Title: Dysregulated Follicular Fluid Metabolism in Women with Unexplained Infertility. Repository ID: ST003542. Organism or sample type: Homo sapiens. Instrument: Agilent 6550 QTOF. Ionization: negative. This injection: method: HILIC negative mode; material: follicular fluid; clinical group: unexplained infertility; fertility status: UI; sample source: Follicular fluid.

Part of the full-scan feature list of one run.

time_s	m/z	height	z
960	298.9957	1.2e3	-
960	113.0229	1.2e3	-
960	233.0661	1.1e3	-
963	373.0810	6.0e3	-
963	116.9271	1.8e3	-
965	326.0292	1.6e3	-
966	249.0367	4.7e3	-
966	268.9899	1.6e3	-
970	242.9888	1.5e3	-
971	417.0711	1.3e4	1
971	311.1675	1.1e4	-
971	325.1829	7.6e3	1
971	339.1986	2.0e3	-
971	250.9943	1.8e3	-
971	435.0738	1.4e3	-
971	447.0562	1.2e3	-
971	222.9864	1.2e3	-
973	247.0385	1.2e4	1
973	177.0183	1.8e3	-
973	190.9956	1.6e3	-
973	435.0826	1.5e3	-
973	154.9931	1.4e3	-
973	178.9942	1.2e3	-
973	215.0521	1.2e3	-
976	274.0500	1.7e3	-
976	115.9198	1.3e3	-
976	230.9879	1.2e3	-
977	265.1468	2.3e3	-
977	254.9855	1.8e3	-
977	467.3722	1.4e3	-
977	245.0023	1.2e3	-
978	248.9723	2.1e4	-
978	218.9906	2.8e3	-
978	118.0287	1.2e3	-
980	124.9905	6.2e3	-
980	258.9198	5.1e3	1
980	245.0916	4.5e3	1
980	192.9891	1.6e3	-
980	330.9182	1.6e3	-
980	257.9244	1.6e3	-
980	266.9878	1.4e3	-
980	264.9921	1.2e3	-
980	216.9902	1.2e3	-
981	194.9049	3.5e3	-
981	220.9877	1.5e3	-
981	236.9921	1.2e3	-
981	214.9928	1.2e3	-
981	373.0109	1.2e3	-
983	198.9533	4.6e3	1
983	204.9898	2.4e3	-
983	276.9327	1.5e3	-
989	155.9103	3.4e3	-
989	157.9058	2.6e3	-
989	179.9224	1.4e3	-
990	128.8911	1.9e4	1
990	132.8842	9.2e3	1
990	158.9778	4.9e3	1
990	114.9880	1.5e3	-
990	228.9897	1.3e3	-
992	177.9015	1.6e3	-
997	208.9331	2.9e3	-
999	159.8440	1.8e4	-
999	337.9260	1.5e3	-
999	154.9465	1.5e3	-
999	172.9565	1.2e3	-
1000	161.8410	1.7e4	-
1000	163.8383	6.5e3	-
1000	333.7986	2.0e3	-
1000	196.8759	1.9e3	-
1000	304.9142	1.3e3	-
1000	172.9585	1.3e3	-
1000	301.8158	1.2e3	-
1001	174.9551	4.2e4	1
1001	297.8217	8.5e3	1
1001	146.9608	1.6e3	-
1004	371.9039	2.4e3	1
1004	161.9477	2.2e3	-
1004	335.7956	1.9e3	-
1005	130.9654	5.4e3	-
1005	335.9274	2.3e3	1
1005	375.9000	1.2e3	-
1007	183.8476	5.6e3	-
1007	185.8444	4.0e3	-
1007	258.8177	3.4e3	-
1007	201.8345	1.3e3	-
1009	221.8416	3.5e4	-
1009	256.8206	3.1e3	-
1009	165.8360	2.5e3	-
1009	186.8724	2.2e3	-
1009	299.9523	1.2e3	-
1010	219.8446	5.8e4	-
1010	257.8182	4.1e4	-
1010	259.8151	1.4e4	1
1010	184.8753	5.8e3	-
1010	166.8335	5.3e3	-
1010	220.8446	4.6e3	-
1011	255.8212	4.1e4	-
1014	223.8385	7.2e3	-
1014	217.8487	3.6e3	-
1014	253.8255	2.8e3	-
